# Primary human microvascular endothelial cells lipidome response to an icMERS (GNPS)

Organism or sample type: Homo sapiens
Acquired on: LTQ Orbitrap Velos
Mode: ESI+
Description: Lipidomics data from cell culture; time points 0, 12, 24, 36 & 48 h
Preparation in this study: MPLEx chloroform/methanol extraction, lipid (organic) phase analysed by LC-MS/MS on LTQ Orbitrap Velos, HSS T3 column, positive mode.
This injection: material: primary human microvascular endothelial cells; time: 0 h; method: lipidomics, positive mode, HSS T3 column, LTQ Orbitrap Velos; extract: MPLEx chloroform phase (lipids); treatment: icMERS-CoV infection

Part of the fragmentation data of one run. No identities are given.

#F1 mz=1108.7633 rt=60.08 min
227.2001 / 10000
255.2314 / 5654
283.2632 / 1575
264.2682 / 1174
674.1384 / 546
128.8829 / 545
737.5210 / 518
362.6631 / 507
385.7699 / 455
661.4662 / 438
123.0294 / 431
169.1423 / 428
190.8816 / 397
507.2520 / 392
226.0374 / 376
143.9372 / 364
227.9485 / 364

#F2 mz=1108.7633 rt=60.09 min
1090.7877 / 10000
604.6275 / 5298
946.7725 / 1711
928.7814 / 1510
622.5919 / 1335
766.6623 / 825
946.0806 / 504
255.2701 / 482
784.7960 / 384
586.6351 / 317
264.3144 / 301
603.9980 / 294
227.1784 / 249
283.1753 / 241
309.2381 / 102

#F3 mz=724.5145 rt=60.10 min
364.2523 / 10000
668.5380 / 2976
665.5240 / 2937
361.2348 / 2573
311.3044 / 2294
706.5992 / 2235
667.5492 / 1707
664.6775 / 935
707.5340 / 688
663.4012 / 562
681.6014 / 517
705.7081 / 499
468.4326 / 494
184.0786 / 327
600.6935 / 277
577.6796 / 262
185.1660 / 258
453.4178 / 242
599.6137 / 214
442.4023 / 192
583.5759 / 187
611.5555 / 175
364.9060 / 165
650.7604 / 163
306.2929 / 156
292.3635 / 141
581.6396 / 136
423.4137 / 130
582.6331 / 129
682.4977 / 128
354.3074 / 128
487.2112 / 127
280.1680 / 123
452.3233 / 121
440.3765 / 118
264.2337 / 118

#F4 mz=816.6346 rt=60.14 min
184.0805 / 10000
185.0862 / 2318
631.6508 / 1617
186.0863 / 790
432.4355 / 359
798.7238 / 150
385.3618 / 131
773.7407 / 117

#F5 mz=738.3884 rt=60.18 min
695.5527 / 10000
311.3631 / 6994
378.3335 / 6864
267.2252 / 6119
266.3277 / 5529
720.8151 / 5331
482.3982 / 3636
361.3892 / 2524
663.6967 / 1692
283.3007 / 1527
719.6702 / 1475
551.6028 / 1267
640.6127 / 1234
597.5858 / 1218
721.7278 / 1083
703.0967 / 1014
533.6577 / 972
703.7825 / 884
665.5343 / 778
267.8551 / 731
453.4147 / 721
682.6086 / 695
643.4423 / 685
552.5715 / 653
608.5732 / 650
582.4357 / 650
706.6658 / 641
401.2958 / 608
644.7846 / 566
329.3224 / 552
184.0951 / 538
407.2712 / 532
575.5510 / 521
626.6008 / 517
633.1811 / 511
553.7724 / 510

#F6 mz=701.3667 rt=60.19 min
684.1925 / 10000
324.3749 / 2822
342.9801 / 1129
683.1210 / 1089
341.9082 / 760
326.3589 / 618
307.3808 / 585
645.4792 / 553
306.3599 / 528
327.3866 / 480
684.9564 / 365
641.7867 / 253
344.0797 / 250
305.3483 / 245
339.8673 / 224
340.8562 / 181
681.6542 / 177
659.7205 / 151
418.8596 / 132
269.2544 / 129
643.7224 / 122
670.6238 / 122
584.7950 / 120
205.8628 / 115
441.3663 / 110
390.1635 / 110
514.5500 / 107
432.4586 / 102
646.3920 / 101
392.2281 / 101

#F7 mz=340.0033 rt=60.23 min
340.0042 / 10000
276.0422 / 2100
130.9911 / 1332
196.9828 / 518
218.9848 / 263
104.0160 / 178
121.0189 / 165
263.0108 / 121
168.9881 / 111
124.0222 / 108
216.9893 / 104
91.0080 / 92
105.0241 / 90
230.0197 / 86
118.9911 / 73
309.9923 / 72

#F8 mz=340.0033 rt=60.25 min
276.0485 / 10000
263.0438 / 1932
218.9644 / 1398
104.1261 / 1343
323.3167 / 814
197.1274 / 773
131.0985 / 739
83.1184 / 436
124.0973 / 416
121.0898 / 411
135.1437 / 404
304.3416 / 364
163.1599 / 338
109.1368 / 309
250.1057 / 279

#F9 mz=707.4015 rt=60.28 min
690.2587 / 10000
322.0305 / 8594
351.3620 / 7690
184.0809 / 2625
333.3747 / 2216
690.9345 / 350
688.0712 / 348
651.5656 / 320
688.7828 / 273
185.2025 / 229
181.2076 / 101

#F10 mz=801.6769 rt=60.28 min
184.0730 / 10000
185.0766 / 2401
186.0772 / 1003
124.9995 / 500
104.1065 / 118
98.9837 / 102

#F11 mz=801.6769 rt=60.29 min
184.0427 / 10000
185.0107 / 2269
783.7418 / 1698
758.6652 / 1293
186.0387 / 1014
757.5727 / 491
660.7420 / 473
782.8413 / 317
678.7362 / 196
677.5778 / 139

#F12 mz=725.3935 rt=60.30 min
364.3314 / 10000
708.6786 / 4500
707.7827 / 2937
363.3641 / 2812
669.6092 / 2136
670.5922 / 1899
585.5864 / 1388
627.7156 / 1182
365.3659 / 1132
709.5691 / 1031
362.3576 / 720
683.6127 / 659
667.6704 / 594
366.3856 / 523
668.7958 / 521
691.7227 / 510
628.6125 / 493
680.8256 / 442
602.7255 / 415
312.3559 / 392
717.1398 / 366
215.1062 / 354
654.5518 / 326
439.3686 / 326
606.6800 / 299
266.1867 / 294
681.7037 / 286
392.4130 / 271
390.3344 / 262
327.2677 / 248
624.2850 / 248
665.8346 / 236
613.7401 / 226
371.3206 / 224
682.7389 / 221
651.6743 / 212

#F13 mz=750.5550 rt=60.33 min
184.0730 / 10000
185.0760 / 2319
387.2919 / 1093
186.0771 / 776
562.8342 / 775
241.8498 / 748
383.1169 / 718
344.6802 / 718
408.1136 / 711
134.8190 / 706
305.2859 / 632
621.8652 / 616
148.9473 / 603
143.9155 / 594
122.8307 / 593
103.0968 / 581
118.0317 / 575
208.0219 / 573
369.7268 / 502

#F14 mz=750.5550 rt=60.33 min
364.2993 / 10000
390.3547 / 9321
663.4832 / 9214
387.4142 / 6152
184.1767 / 5957
609.7319 / 5522
565.6672 / 2861
340.1339 / 2612
185.1255 / 2507
607.7523 / 2318
732.8704 / 2094
361.3248 / 1914
732.0740 / 1473
723.9634 / 1312
715.4144 / 912
690.8541 / 875
733.7654 / 854
186.2132 / 848
392.4772 / 754
648.8588 / 670
689.5181 / 661
707.6387 / 597
633.7631 / 559
621.5691 / 526
510.3240 / 501
608.7995 / 464
309.2210 / 463
676.6475 / 427
349.3948 / 401
528.7916 / 389
463.4259 / 358
601.8190 / 358
409.2504 / 356
574.2692 / 351
451.2969 / 338
644.2004 / 327

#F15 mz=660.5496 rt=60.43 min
643.5878 / 10000
339.2915 / 7231
625.5543 / 1874
642.8237 / 1644
287.2422 / 1084
361.2681 / 1068
269.2249 / 489
641.8505 / 152
203.1905 / 122
387.3287 / 110

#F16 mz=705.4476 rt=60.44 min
184.0729 / 10000
185.0775 / 1371
314.2752 / 475
359.0877 / 402
539.2488 / 366
127.8933 / 357
183.8433 / 354
556.5118 / 347
108.9413 / 320

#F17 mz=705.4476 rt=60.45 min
687.7415 / 10000
564.6400 / 5363
184.1464 / 4360
392.3886 / 4332
393.3831 / 3971
686.7214 / 2267
313.3705 / 1241
671.7112 / 1090
669.8469 / 974
688.5928 / 911
378.1127 / 873
645.9006 / 813
421.0312 / 802
407.4132 / 631
185.2050 / 608
659.8416 / 608
670.7802 / 579
607.7558 / 572
587.6929 / 571
663.5601 / 565
630.7667 / 535
573.7645 / 533
368.6765 / 531
423.1744 / 516
617.6918 / 514
647.6879 / 494
649.7064 / 483
534.6183 / 470
648.9957 / 468
482.1392 / 424
519.8325 / 407
405.2702 / 394
651.7665 / 387
347.2713 / 378
631.8681 / 378
562.3778 / 371

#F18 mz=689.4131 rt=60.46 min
633.4406 / 10000
577.3791 / 4114
521.3181 / 861
184.0737 / 404
109.1005 / 246
659.3375 / 213
574.2397 / 206
508.7502 / 199
547.8144 / 188
665.1299 / 188
419.9771 / 170
170.0095 / 168
191.9862 / 167
248.2754 / 166
244.7462 / 163
179.8673 / 154

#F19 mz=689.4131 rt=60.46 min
633.4612 / 10000
577.5222 / 1016
671.5848 / 992
672.4424 / 208
634.3951 / 199
653.7183 / 121
631.7690 / 115
629.6435 / 109

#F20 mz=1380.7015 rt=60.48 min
1014.7704 / 10000
1015.8748 / 7519
1177.0471 / 6316
1177.9425 / 2193
566.7068 / 1897
1179.0579 / 1813
1017.0671 / 1513
445.3195 / 1242
814.6836 / 914
712.5714 / 867
730.3750 / 713
796.7670 / 705
1279.8092 / 705
1084.5199 / 691
731.4010 / 643
772.7543 / 555
813.7285 / 546
828.6479 / 497
1195.7305 / 494
732.5468 / 490
1362.8989 / 487
423.2684 / 441

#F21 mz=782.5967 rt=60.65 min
641.6083 / 10000
391.3096 / 5547
392.3043 / 4373
390.3443 / 3462
764.6387 / 1710
393.3213 / 1653
723.5637 / 533
365.2784 / 445
364.3164 / 422
394.2994 / 352
763.7202 / 321
418.3781 / 289
419.4469 / 271
184.0938 / 218
366.2768 / 200
739.6609 / 142
417.3691 / 122

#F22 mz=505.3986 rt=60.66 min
487.4541 / 10000
488.4784 / 1235
379.4394 / 947
123.1611 / 938
193.1694 / 792
449.5145 / 787
309.2958 / 737
421.3844 / 688
393.4429 / 600
253.3043 / 598
137.1416 / 584
221.2628 / 550
351.3425 / 484
295.2632 / 480
267.2468 / 440
281.1956 / 419
337.2488 / 404
169.2198 / 402
207.2351 / 391
211.1282 / 386
459.4939 / 382
239.2154 / 333
111.1404 / 315
139.1313 / 306
323.3785 / 298
448.7158 / 293
183.1472 / 288
235.2188 / 282
446.6622 / 276
121.1236 / 243
361.3635 / 240
277.2992 / 225
429.4752 / 213
405.3035 / 205
127.1158 / 197
195.2052 / 188

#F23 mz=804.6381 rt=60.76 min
184.0592 / 10000
761.5960 / 3435
760.6022 / 2440
185.0320 / 2194
418.3175 / 1533
392.2455 / 729
786.6296 / 725
186.0216 / 606
663.5933 / 549
680.6011 / 437
387.2839 / 432
619.6778 / 384
681.6298 / 346
444.3085 / 320
413.2814 / 298
446.3355 / 268
390.2730 / 254
662.5979 / 253
415.3211 / 232
420.3691 / 191
759.7438 / 174
785.7236 / 163
641.5750 / 158
414.2986 / 156
283.2982 / 106
746.6061 / 103

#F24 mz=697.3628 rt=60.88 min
323.3590 / 10000
680.3183 / 9648
340.0569 / 2922
305.3012 / 1844
679.1418 / 1241
677.7516 / 349
151.1840 / 251
153.1842 / 136
641.5068 / 115
324.2159 / 110
209.2616 / 106
680.9330 / 104

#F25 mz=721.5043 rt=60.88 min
184.0728 / 10000
371.0456 / 4170
185.0765 / 1732
372.0492 / 1375
186.0770 / 702
551.3195 / 296
246.9987 / 245
678.7099 / 237
436.1769 / 232
616.2959 / 213
175.1538 / 204
113.0243 / 202
303.8883 / 195

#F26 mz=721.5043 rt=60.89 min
371.1089 / 10000
372.1224 / 4497
184.1081 / 3787
663.6239 / 3782
705.6901 / 2566
677.5506 / 2334
704.7308 / 1263
687.6235 / 1077
621.4542 / 958
664.6506 / 895
185.0904 / 870
451.3649 / 610
581.7511 / 570
662.8848 / 446
373.1527 / 435
703.9109 / 362
690.6177 / 337
454.3611 / 264
552.6106 / 243
311.2084 / 230
361.3826 / 227
364.3528 / 224
351.4339 / 223
686.7123 / 216
391.2093 / 215
354.3259 / 193
463.2795 / 191
666.6381 / 186
577.6064 / 180
537.8287 / 179
603.7038 / 166
598.7693 / 164
633.7409 / 160
713.6656 / 153
601.8209 / 151
467.4367 / 151

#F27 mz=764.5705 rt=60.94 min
184.0730 / 10000
365.3406 / 2939
185.0767 / 2529
102.1273 / 1963
295.3179 / 1135
186.0773 / 970
294.3149 / 934
124.9997 / 334
296.3223 / 286
764.5764 / 271
579.5302 / 196
657.4526 / 134
476.3291 / 111
452.2594 / 103
394.3463 / 101

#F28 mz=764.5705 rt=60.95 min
579.5709 / 10000
365.3470 / 6025
184.0455 / 4819
185.0635 / 1438
294.3443 / 1143
295.3059 / 1033
721.5772 / 938
746.7669 / 772
623.7367 / 691
747.6727 / 536
378.3108 / 515
663.5407 / 476
706.6313 / 472
578.7673 / 406
635.5348 / 391
577.7366 / 375
508.4189 / 356
186.1613 / 350
639.6523 / 312
296.2557 / 305
640.7422 / 299
580.3456 / 203
621.7959 / 202
622.9944 / 172
664.6577 / 170
705.7322 / 169
720.7773 / 145
683.6833 / 140
745.6614 / 127
729.6603 / 126
404.3671 / 126
387.4447 / 117

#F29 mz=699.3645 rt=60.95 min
682.2076 / 10000
323.4010 / 3501
325.3675 / 2537
324.3285 / 1844
340.0711 / 1116
680.7285 / 927
426.4163 / 925
342.0844 / 856
454.5316 / 656
568.8016 / 599
425.3799 / 555
641.7176 / 470
419.3037 / 467
475.4772 / 451
552.8035 / 441
341.1118 / 406
440.5103 / 391
663.8452 / 342
664.7234 / 268
651.1703 / 239
682.8997 / 238
411.5053 / 214
594.6974 / 205
653.2162 / 204
622.6940 / 193
431.6855 / 168
446.8123 / 157
665.6876 / 155
436.3101 / 153
524.0683 / 148
524.8609 / 148
271.3120 / 143
258.0547 / 143
596.5277 / 142
637.8545 / 139
531.5662 / 129

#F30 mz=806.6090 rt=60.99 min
418.3718 / 10000
390.3195 / 5649
389.3756 / 3076
788.7316 / 2847
417.4139 / 2532
665.6702 / 2061
416.3261 / 884
444.3882 / 460
364.3591 / 426
421.4001 / 332
762.6495 / 316
748.7621 / 298
420.3848 / 286
443.4253 / 282
391.3383 / 268
184.0467 / 229
388.4373 / 197
292.3440 / 195
512.3771 / 185
621.7292 / 172
763.6665 / 167
422.4005 / 163
320.3979 / 149
787.8546 / 143
540.4366 / 136
747.6763 / 129
468.4025 / 126
446.3973 / 118
494.4720 / 101

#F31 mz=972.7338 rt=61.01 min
954.8926 / 10000
630.7173 / 5601
841.8572 / 2070
648.8069 / 1592
663.6191 / 952
792.8518 / 526
840.9495 / 526
810.8337 / 444
956.0098 / 439
631.8572 / 292
936.9482 / 271
612.7693 / 256
629.8077 / 249
606.1970 / 243
349.9354 / 225
716.6815 / 221
853.7711 / 217
344.1752 / 211
943.0247 / 209
890.9285 / 206
615.6606 / 202
908.1569 / 186
561.7177 / 182
878.8846 / 180
543.7456 / 179
555.5755 / 177
545.7764 / 175
773.7247 / 175
627.5662 / 170
927.0889 / 169
708.8500 / 164
670.0851 / 155
884.2339 / 148
320.2000 / 146
913.9592 / 143
495.3093 / 141

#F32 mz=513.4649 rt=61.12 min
201.0998 / 10000
173.0646 / 2457
243.2291 / 1600
496.5594 / 1434
202.1321 / 1218
495.5020 / 1082
219.1159 / 797
145.0900 / 561
457.2460 / 540
470.3984 / 515
458.4047 / 375
217.1379 / 348
203.1304 / 303

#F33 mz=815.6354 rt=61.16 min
184.0455 / 10000
185.0329 / 2472
797.7669 / 2433
186.0569 / 718
630.6328 / 373
797.1321 / 164

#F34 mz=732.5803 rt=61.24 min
184.0730 / 10000
368.3234 / 4502
369.3262 / 3362
340.2919 / 3152
367.3201 / 2515
339.2885 / 2023
341.2949 / 1892
591.5702 / 1105
365.2640 / 644
314.2764 / 545
364.2605 / 538
393.2950 / 487
366.2662 / 376
313.2734 / 369
394.2971 / 304
392.2921 / 302
315.2794 / 254
267.2873 / 231
97.1007 / 185
266.2840 / 178
714.5692 / 177
95.0850 / 167
109.1007 / 161
135.1164 / 146
295.3156 / 139
124.9997 / 138
111.1164 / 125
121.1007 / 125
293.2821 / 120
294.2897 / 119
123.1165 / 106

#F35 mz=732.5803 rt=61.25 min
591.6196 / 10000
365.3131 / 7544
393.3321 / 5610
364.3186 / 5586
714.6702 / 4722
366.3003 / 4087
392.3618 / 3564
394.3072 / 3411
368.3788 / 2240
184.1064 / 2219
369.3865 / 1591
340.3318 / 1296
367.3627 / 1147
419.3539 / 1093
420.3466 / 866
339.3321 / 776
341.3240 / 692
418.3769 / 547
713.8607 / 279
715.3053 / 197
266.2723 / 174
314.3654 / 127
390.3599 / 118
313.3398 / 109

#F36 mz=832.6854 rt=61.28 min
184.0730 / 10000
386.2758 / 2476
385.2729 / 1327
387.2797 / 1243
630.6155 / 1027
612.6061 / 990
443.3493 / 790
185.0765 / 721
803.1187 / 676
517.8493 / 479
447.3402 / 475
803.6219 / 382
446.3382 / 356
448.3427 / 353
631.6170 / 287
186.0780 / 269
613.6083 / 261
649.5107 / 257
389.3053 / 247
363.2905 / 220
124.9990 / 184
773.5500 / 173
121.1006 / 173
119.0854 / 166
417.3345 / 163
518.3535 / 149
349.3676 / 148
91.0539 / 143
95.0848 / 132
131.0848 / 131
107.0855 / 123
619.6292 / 108
348.3634 / 107

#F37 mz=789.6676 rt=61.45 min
184.0687 / 10000
185.0785 / 1860
771.8646 / 1318
186.1542 / 532
770.8587 / 163
604.6323 / 129

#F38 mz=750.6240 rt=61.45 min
184.0730 / 10000
185.0766 / 2559
186.0773 / 1049
626.5823 / 253
124.9995 / 146

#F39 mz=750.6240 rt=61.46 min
184.0555 / 10000
185.0888 / 3037
626.6384 / 1321
186.0776 / 1108
364.3750 / 438
390.2779 / 426
387.2564 / 239
732.6669 / 200
361.3416 / 172
609.6675 / 120
512.4843 / 113

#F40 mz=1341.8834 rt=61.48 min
774.6835 / 10000
748.7575 / 3796
775.8300 / 2922
1324.0288 / 2861
957.7130 / 2629
568.6431 / 1583
594.6675 / 1243
1179.9443 / 947
633.6088 / 869
874.8315 / 776
747.2446 / 647
746.5607 / 596
1137.7349 / 573
776.7907 / 548
1120.0573 / 532
1314.3538 / 506
1136.7883 / 468
1120.9005 / 460
633.0007 / 439
804.8868 / 438
734.8019 / 424
651.5690 / 421
769.9938 / 417
996.3555 / 410
1138.9547 / 372
1212.4127 / 371
764.7006 / 360
1062.1345 / 334
566.7344 / 315
1171.6283 / 310
972.6833 / 303
1311.8875 / 292
1242.0707 / 287
848.6905 / 287
1267.9800 / 253
1088.2001 / 242
